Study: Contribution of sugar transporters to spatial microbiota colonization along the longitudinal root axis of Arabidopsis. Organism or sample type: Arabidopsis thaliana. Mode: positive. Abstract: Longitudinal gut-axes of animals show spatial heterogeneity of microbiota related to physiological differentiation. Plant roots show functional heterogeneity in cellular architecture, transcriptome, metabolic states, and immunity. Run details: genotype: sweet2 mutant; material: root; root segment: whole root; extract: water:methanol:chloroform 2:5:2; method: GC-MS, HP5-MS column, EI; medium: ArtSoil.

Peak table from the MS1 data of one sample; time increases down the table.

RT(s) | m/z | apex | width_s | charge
534 | 102.1 | 1.2e4 | 2 | -
534 | 216.0 | 2.1e3 | 2 | -
534 | 115.0 | 3.9e3 | 2 | -
535 | 341.0 | 2.5e3 | 2 | -
536 | 85.1 | 3.5e3 | 2 | -
536 | 156.1 | 3.2e3 | 2 | 1
536 | 71.0 | 3.1e3 | 2 | -
540 | 112.0 | 1.5e4 | 1 | 1
540 | 117.0 | 1.4e4 | 2 | -
540 | 132.0 | 5.9e3 | 2 | -
540 | 68.0 | 4.1e3 | 2 | -
540 | 118.0 | 3.7e3 | 2 | -
540 | 145.0 | 3.4e3 | 1 | -
540 | 199.0 | 2.5e3 | 3 | 1
540 | 212.0 | 2.4e3 | 2 | 1
540 | 256.0 | 1.0e4 | 1 | 1
540 | 162.0 | 8.5e3 | 1 | 1
540 | 84.0 | 2.3e3 | 2 | -
541 | 248.1 | 1.5e4 | 2 | -
541 | 86.0 | 9.4e3 | 2 | -
541 | 100.0 | 6.2e3 | 2 | -
541 | 276.1 | 4.9e3 | 2 | 1
541 | 133.0 | 7.2e3 | 3 | -
541 | 249.1 | 5.1e3 | 2 | -
542 | 129.0 | 5.1e3 | 2 | -
542 | 61.0 | 2.4e3 | 4 | -
542 | 149.0 | 2.0e4 | 2 | 1
542 | 172.0 | 7.6e3 | 1 | -
542 | 173.0 | 4.4e3 | 2 | -
542 | 116.0 | 3.3e3 | 2 | -
543 | 183.0 | 4.5e3 | 2 | -
543 | 156.1 | 2.7e3 | 2 | -
545 | 325.0 | 1.1e4 | 1 | 1
546 | 101.0 | 2.3e3 | 3 | -
546 | 116.0 | 6.8e3 | 1 | -
546 | 240.0 | 2.4e3 | 2 | -
546 | 144.0 | 2.3e3 | 2 | -
548 | 71.1 | 7.1e3 | 2 | -
548 | 85.1 | 5.2e3 | 2 | -
548 | 113.0 | 4.5e3 | 1 | -
548 | 83.0 | 2.4e3 | 2 | -
548 | 203.0 | 2.4e3 | 1 | -
548 | 84.0 | 2.4e3 | 2 | -
549 | 254.1 | 3.9e3 | 2 | -
549 | 180.0 | 4.9e3 | 2 | 1
551 | 129.0 | 3.2e3 | 2 | -
553 | 183.0 | 2.5e3 | 2 | -
555 | 115.0 | 2.9e3 | 2 | -
555 | 129.0 | 2.4e3 | 2 | -
556 | 116.0 | 5.3e3 | 2 | -
556 | 179.0 | 2.6e3 | 2 | -
556 | 144.0 | 2.4e3 | 2 | -
556 | 227.0 | 1.3e4 | 1 | 1
556 | 100.0 | 6.1e3 | 2 | -
556 | 202.0 | 3.8e3 | 2 | 1
556 | 186.0 | 3.0e3 | 1 | 1
557 | 102.0 | 7.9e3 | 1 | -
557 | 190.0 | 6.6e3 | 1 | -
557 | 103.0 | 1.2e4 | 2 | -
557 | 205.1 | 9.8e3 | 1 | 1
557 | 133.0 | 9.4e3 | 2 | -
557 | 307.1 | 4.7e3 | 1 | -
557 | 191.0 | 3.7e3 | 2 | 1
557 | 175.0 | 2.4e3 | 2 | -
557 | 217.0 | 2.2e3 | 2 | -
557 | 104.0 | 2.1e3 | 2 | -
557 | 117.0 | 7.5e3 | 2 | -
557 | 101.0 | 3.7e3 | 3 | -
558 | 341.0 | 2.8e3 | 1 | 1
558 | 89.0 | 2.4e3 | 2 | -
559 | 184.0 | 1.5e4 | 2 | 1
559 | 86.0 | 2.9e3 | 2 | -
560 | 285.1 | 5.6e3 | 1 | 1
560 | 174.1 | 3.3e3 | 1 | -
561 | 99.0 | 5.1e3 | 1 | -
561 | 113.0 | 2.2e3 | 2 | -
561 | 241.1 | 9.4e3 | 1 | 1
561 | 255.1 | 4.9e3 | 1 | -
561 | 256.1 | 4.3e3 | 1 | -
562 | 143.0 | 3.1e3 | 2 | -
562 | 245.1 | 2.0e4 | 1 | 1
565 | 103.0 | 5.4e3 | 2 | -
567 | 281.0 | 6.8e3 | 2 | 1
567 | 444.1 | 2.2e3 | 1 | -
567 | 129.1 | 2.1e3 | 2 | -
567 | 221.1 | 1.2e4 | 1 | 1
567 | 355.1 | 5.5e3 | 2 | 1
567 | 267.0 | 4.7e3 | 2 | -
567 | 443.2 | 4.2e3 | 1 | -
567 | 213.1 | 3.5e3 | 1 | 1
570 | 132.0 | 1.1e4 | 2 | -
570 | 143.0 | 2.6e3 | 2 | -
570 | 171.1 | 3.3e3 | 2 | -
570 | 105.0 | 2.6e3 | 2 | -
570 | 119.0 | 2.5e3 | 2 | -
570 | 101.0 | 2.1e3 | 3 | -
571 | 110.1 | 1.8e4 | 2 | -
571 | 81.0 | 8.9e3 | 2 | -
571 | 68.1 | 4.1e3 | 1 | -
571 | 153.1 | 2.8e3 | 1 | -
571 | 187.1 | 2.2e3 | 2 | -
571 | 70.1 | 1.8e4 | 1 | -
571 | 96.1 | 1.8e4 | 1 | -
571 | 95.1 | 1.8e4 | 1 | -
571 | 82.1 | 1.4e4 | 1 | -
571 | 67.0 | 9.7e3 | 2 | -
571 | 157.1 | 8.5e3 | 1 | 1
571 | 86.1 | 5.9e3 | 2 | -
571 | 141.1 | 2.3e3 | 2 | -
573 | 241.1 | 7.8e3 | 1 | 1
573 | 241.0 | 6.8e3 | 2 | 1
573 | 256.1 | 2.4e3 | 1 | 1
576 | 91.0 | 3.8e3 | 2 | -
576 | 193.0 | 1.2e4 | 2 | 1
576 | 119.0 | 8.8e3 | 2 | -
576 | 208.0 | 4.0e3 | 2 | 1
576 | 133.0 | 2.0e4 | 2 | -
576 | 216.1 | 1.7e4 | 1 | -
576 | 117.0 | 1.5e4 | 2 | -
576 | 132.0 | 1.2e4 | 2 | -
576 | 101.0 | 1.1e4 | 1 | -
576 | 103.0 | 9.8e3 | 2 | 1
576 | 190.0 | 8.9e3 | 1 | -
576 | 115.0 | 7.2e3 | 2 | -
576 | 217.1 | 6.1e3 | 1 | -
576 | 174.0 | 6.0e3 | 2 | -
576 | 146.1 | 5.1e3 | 2 | -
576 | 70.0 | 3.8e3 | 2 | -
576 | 118.0 | 3.5e3 | 2 | -
576 | 86.0 | 3.1e3 | 2 | -
576 | 88.0 | 3.0e3 | 1 | -
576 | 158.0 | 2.9e3 | 1 | -
576 | 87.0 | 2.9e3 | 2 | -
576 | 114.1 | 1.2e4 | 1 | -
576 | 72.1 | 7.8e3 | 2 | -
576 | 102.0 | 5.2e3 | 1 | -
576 | 163.0 | 5.1e3 | 1 | 1
576 | 191.0 | 4.9e3 | 2 | -
576 | 172.1 | 4.7e3 | 2 | -
576 | 89.0 | 3.5e3 | 2 | -
576 | 144.0 | 3.4e3 | 2 | -
576 | 173.0 | 2.8e3 | 2 | -
576 | 135.0 | 2.8e3 | 2 | -
576 | 61.0 | 2.6e3 | 2 | -
576 | 85.0 | 2.6e3 | 2 | -
576 | 129.0 | 2.4e3 | 2 | -
576 | 175.0 | 2.3e3 | 2 | -
576 | 71.0 | 2.3e3 | 3 | -
579 | 221.0 | 3.5e3 | 2 | -
579 | 230.1 | 3.4e3 | 2 | -
579 | 281.0 | 2.1e3 | 2 | -
580 | 129.1 | 3.0e3 | 2 | -
583 | 100.0 | 2.4e3 | 2 | -
583 | 202.0 | 2.4e3 | 2 | -
585 | 247.1 | 5.4e3 | 1 | 1
585 | 102.0 | 2.3e3 | 2 | -
585 | 87.0 | 2.3e3 | 2 | -
585 | 217.0 | 2.1e3 | 2 | -
586 | 101.0 | 4.0e3 | 2 | -
586 | 116.0 | 3.6e3 | 2 | -
588 | 240.1 | 5.0e3 | 2 | 1
589 | 221.0 | 6.7e3 | 2 | 1
589 | 281.0 | 3.1e3 | 2 | -
589 | 117.1 | 2.0e4 | 2 | 1
589 | 306.1 | 9.0e3 | 1 | 1
589 | 234.1 | 4.8e3 | 2 | 1
589 | 233.1 | 3.9e3 | 2 | -
589 | 116.0 | 3.9e3 | 2 | -
589 | 143.0 | 5.0e3 | 2 | -
590 | 111.1 | 5.5e3 | 2 | -
590 | 146.1 | 2.9e3 | 1 | -
590 | 145.1 | 1.4e4 | 1 | -
590 | 303.1 | 2.2e3 | 1 | 1
593 | 171.0 | 3.7e3 | 4 | -
594 | 102.0 | 9.1e3 | 2 | -
594 | 86.0 | 5.3e3 | 2 | -
594 | 231.1 | 2.3e3 | 2 | -
594 | 61.0 | 2.1e3 | 3 | -
594 | 131.0 | 2.0e4 | 2 | -
594 | 203.1 | 2.0e4 | 2 | -
594 | 202.1 | 1.8e4 | 2 | -
594 | 130.0 | 1.8e4 | 2 | -
594 | 133.0 | 1.5e4 | 2 | -
594 | 320.1 | 1.5e4 | 1 | 1
594 | 132.0 | 1.1e4 | 2 | -
594 | 114.0 | 7.5e3 | 2 | -
594 | 204.1 | 7.5e3 | 2 | -
594 | 103.0 | 6.7e3 | 2 | -
594 | 230.0 | 5.8e3 | 2 | -
594 | 191.0 | 5.8e3 | 2 | 1
594 | 115.0 | 5.5e3 | 2 | -
594 | 146.1 | 4.9e3 | 1 | -
594 | 186.0 | 4.0e3 | 1 | -
594 | 159.0 | 3.9e3 | 2 | -
594 | 174.0 | 3.5e3 | 2 | -
594 | 160.0 | 3.5e3 | 1 | -
594 | 205.0 | 3.0e3 | 1 | -
594 | 158.0 | 2.8e3 | 2 | -
594 | 188.0 | 2.6e3 | 2 | -
594 | 144.0 | 2.4e3 | 1 | -
